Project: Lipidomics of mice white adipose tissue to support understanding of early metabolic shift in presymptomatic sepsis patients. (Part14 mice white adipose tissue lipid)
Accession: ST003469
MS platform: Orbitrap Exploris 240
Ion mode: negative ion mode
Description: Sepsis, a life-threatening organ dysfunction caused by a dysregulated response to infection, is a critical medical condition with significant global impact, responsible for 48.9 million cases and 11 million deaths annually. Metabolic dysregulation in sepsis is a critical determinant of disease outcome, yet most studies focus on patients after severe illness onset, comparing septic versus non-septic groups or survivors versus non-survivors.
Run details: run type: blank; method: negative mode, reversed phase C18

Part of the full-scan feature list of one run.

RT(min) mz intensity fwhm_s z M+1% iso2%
3.58 377.273 6.4e4 82 - - -
3.75 799.141 6.7e5 4 1 63 48
3.75 729.178 9.8e4 4 1 60 60
3.75 313.078 6.6e4 6 - - -
3.76 808.037 7.0e5 4 1 61 104
3.76 818.065 4.7e5 4 1 71 82
3.76 812.032 3.5e5 4 1 51 24
3.76 846.010 1.4e5 4 1 42 43
3.76 828.095 1.2e5 4 1 76 56
3.76 844.014 1.0e5 3 1 62 -
3.76 831.043 6.9e4 5 1 54 76
3.77 352.853 1.2e5 3 - - -
3.77 212.911 8.8e4 5 - - -
3.96 263.852 5.8e4 56 - - -
4.04 448.099 1.4e5 5 1 22 -
4.05 444.106 4.9e5 5 1 22 92
4.05 454.135 9.5e4 5 1 23 73
4.05 252.927 5.7e4 30 - - -
4.35 776.019 8.0e4 8 - - -
4.35 755.961 7.0e4 8 1 49 55
4.37 766.990 1.0e5 8 - - -
4.37 767.988 8.4e4 8 - - -
4.38 753.964 6.1e4 9 - - -
4.39 763.992 1.7e5 8 1 64 103
4.40 755.096 1.4e5 9 1 57 51
4.40 774.021 9.8e4 8 1 74 -
4.78 920.030 9.6e4 5 1 46 78
4.78 918.032 8.2e4 5 1 55 -
4.79 884.053 5.0e5 5 1 60 47
4.79 882.055 4.2e5 5 1 73 -
4.79 873.159 3.4e5 5 1 77 73
4.79 892.084 2.6e5 5 1 80 105
4.79 803.197 1.2e5 4 1 57 53
4.79 239.060 1.1e5 7 - - -
4.79 902.113 6.7e4 5 1 89 89
5.33 212.911 9.0e4 7 - - -
5.45 792.025 6.9e4 5 1 71 104
5.50 352.853 1.4e5 3 - - -
5.50 212.911 7.2e4 9 - - -
5.50 550.798 6.3e4 18 - - -
5.67 285.853 6.1e4 45 - - -
5.75 838.011 1.3e5 11 1 67 104
5.77 829.115 8.3e4 10 1 57 54
5.81 842.007 6.3e4 12 - - -
5.99 212.911 7.5e4 3 - - -
5.99 225.799 5.7e4 7 - - -
6.13 828.562 1.7e5 7 1 45 -
6.13 365.884 1.2e5 776 - - -
6.13 230.843 8.6e4 55 - - -
6.18 352.853 1.6e5 3 - - -
6.18 212.911 8.4e4 5 - - -
6.19 958.072 3.3e5 7 1 68 56
6.19 956.074 2.6e5 6 1 81 -
6.19 968.101 1.9e5 5 1 53 40
6.19 966.103 1.6e5 6 1 82 -
6.19 239.060 8.8e4 10 - - -
6.19 994.050 6.1e4 5 1 78 -
6.20 947.178 2.1e5 6 1 95 80
6.20 877.215 9.0e4 5 1 72 57
6.35 305.936 1.4e5 366 - - -
6.36 341.913 9.7e4 145 - - -
6.40 753.541 8.6e4 7 1 41 -
6.50 339.916 9.2e4 144 - - -
6.54 456.862 7.1e4 201 - - -
6.59 203.082 8.8e4 9 - - -
6.61 808.533 9.3e4 7 - - -
6.61 597.240 6.4e4 9 - - -
6.62 870.504 6.5e4 7 - - -
6.63 740.546 1.1e6 7 1 40 12
6.63 553.233 8.1e5 7 1 30 91
6.63 563.262 2.0e5 6 1 36 75
6.63 283.856 9.5e4 15 - - -
6.63 739.539 7.9e4 7 - - -
6.63 576.239 6.7e4 9 1 44 74
6.63 607.269 6.2e4 7 1 48 -
6.64 221.842 4.9e5 760 - - -
6.64 557.227 2.1e5 7 1 34 -
6.64 599.238 6.9e4 7 1 35 -
6.64 491.359 5.7e4 7 - - -
6.64 551.237 5.7e4 7 - - -
6.77 259.816 7.9e4 643 - - -
6.83 618.222 7.4e4 13 - - -
6.85 489.829 1.2e5 594 - - -
7.06 782.637 8.7e5 9 1 45 14
7.07 850.624 9.0e4 9 1 52 -
7.23 200.859 3.2e5 5 - - -
7.23 212.911 1.3e5 5 - - -
7.23 225.798 8.6e4 4 - - -
7.49 351.941 6.5e4 138 - - -
7.55 410.812 6.3e4 17 - - -
7.58 914.029 6.4e4 16 - - -
7.84 265.850 7.4e4 751 - - -
8.08 1030.093 1.6e5 8 1 84 -
8.09 1021.196 1.2e5 8 1 87 91
8.10 1040.124 1.2e5 9 1 79 104
8.11 1032.090 2.2e5 8 1 69 54
8.11 951.233 6.2e4 8 1 77 66
8.17 359.973 5.6e4 14 - - -
8.18 273.827 9.1e4 68 - - -
8.18 212.911 8.9e4 9 - - -
8.19 303.939 2.2e5 365 - - -
8.19 310.905 5.7e4 21 - - -
8.20 257.819 2.0e5 765 - - -
8.20 787.575 1.2e5 10 - - -
8.22 866.594 1.4e5 10 1 27 -
8.22 618.221 7.9e4 24 1 44 -
8.22 1002.578 6.3e4 7 - - -
8.23 796.597 2.1e5 10 - - -
8.23 927.561 2.1e5 10 1 47 -
8.23 933.577 9.6e4 12 1 52 -
8.23 626.253 6.3e4 10 - - -
8.23 1063.537 6.2e4 8 1 56 -
8.24 797.604 3.3e6 10 1 45 14
8.24 995.548 1.3e5 10 1 46 -
8.24 308.908 1.1e5 30 - - -
8.24 349.944 1.1e5 140 - - -
8.24 849.565 7.3e4 7 1 42 -
8.24 456.131 7.0e4 10 - - -
8.24 788.578 6.0e4 8 1 72 -
8.26 219.845 7.3e5 763 - - -
8.26 865.591 3.1e5 9 - - -
8.26 223.839 1.1e5 745 - - -
8.26 800.613 9.0e4 9 - - -
8.27 616.224 1.0e5 45 - - -
8.27 607.328 7.4e4 20 - - -
8.27 297.908 6.7e4 32 - - -
8.27 855.562 6.5e4 8 - - -
8.28 217.850 5.8e4 134 - - -
8.57 249.978 8.8e5 3 1 8 -
8.57 225.897 5.3e5 3 - - -
8.57 239.949 5.2e5 3 - - -
8.57 352.853 3.7e5 3 - - -
8.57 241.946 2.0e5 3 - - -
8.57 231.932 2.0e5 3 - - -
8.57 313.968 1.9e5 54 - - -
8.57 205.988 1.5e5 3 - - -
8.57 361.889 1.2e5 5 - - -
8.57 482.811 1.1e5 3 - - -
8.57 307.936 1.1e5 3 - - -
8.57 266.968 8.5e4 3 - - -
8.57 323.997 7.7e4 3 - - -
8.57 522.195 6.7e4 4 - - -
8.57 293.884 6.2e4 3 - - -
8.57 262.857 5.7e4 4 - - -
8.84 709.551 1.6e5 10 1 45 -
9.05 310.870 6.3e4 9 - - -
9.15 255.822 1.9e5 761 - - -
9.17 229.920 3.3e5 756 - - -
9.17 352.853 1.4e5 9 - - -
9.17 201.802 1.1e5 296 - - -
9.17 212.911 8.3e4 4 - - -
9.18 297.153 1.8e5 13 1 19 -
9.18 239.903 1.1e5 253 - - -
9.18 326.188 8.3e4 13 - - -
9.18 706.821 5.6e4 13 - - -
9.19 508.876 1.3e5 333 - - -
9.19 554.869 5.7e4 6 - - -
9.20 440.889 2.2e5 679 - - -
9.20 626.253 5.8e4 18 - - -
9.21 207.837 7.2e5 752 - - -
9.21 205.840 7.1e5 734 - - -
9.21 220.845 6.8e4 64 - - -
9.22 209.834 2.5e5 717 - - -
9.22 265.148 1.0e5 8 - - -
9.22 312.172 7.8e4 13 - - -
9.22 219.862 7.2e4 12 - - -
9.22 557.816 6.6e4 17 - - -
9.22 277.184 5.7e4 11 - - -
9.24 421.226 1.4e5 11 1 30 -
9.24 491.359 7.8e4 9 1 42 -
9.24 340.203 6.3e4 8 - - -
9.25 288.936 2.4e5 764 - - -
9.26 638.834 9.2e4 258 - - -
9.27 231.918 2.2e5 812 1 9 -
9.50 205.988 1.6e5 3 - - -
9.50 227.894 1.6e5 3 - - -
9.50 241.946 1.5e5 3 - - -
9.62 212.911 6.8e4 5 - - -
9.72 305.936 1.4e5 237 - - -
9.83 232.764 7.7e4 130 - - -
9.96 339.916 1.1e5 141 - - -
9.99 228.846 9.8e4 515 - - -
10.33 212.911 6.6e4 5 - - -
10.39 234.761 6.4e4 108 - - -
10.45 352.853 1.7e5 3 - - -
10.45 212.911 1.1e5 3 - - -
10.45 225.799 7.2e4 5 - - -
10.55 294.885 9.7e4 698 - - -
10.56 1115.142 6.8e4 10 - - -
10.57 1106.110 1.3e5 10 1 80 67
10.57 1104.111 9.2e4 11 1 100 -
10.57 1114.142 6.0e4 9 - - -
10.57 1095.217 5.8e4 9 - - -
10.58 1096.218 6.5e4 10 1 96 62
10.60 1116.139 7.5e4 9 1 59 57
10.86 212.911 6.4e4 6 - - -
11.13 212.911 5.6e4 5 - - -
11.62 352.853 2.9e5 3 - - -
11.62 303.939 2.1e5 242 - - -
11.62 420.841 1.3e5 6 - - -
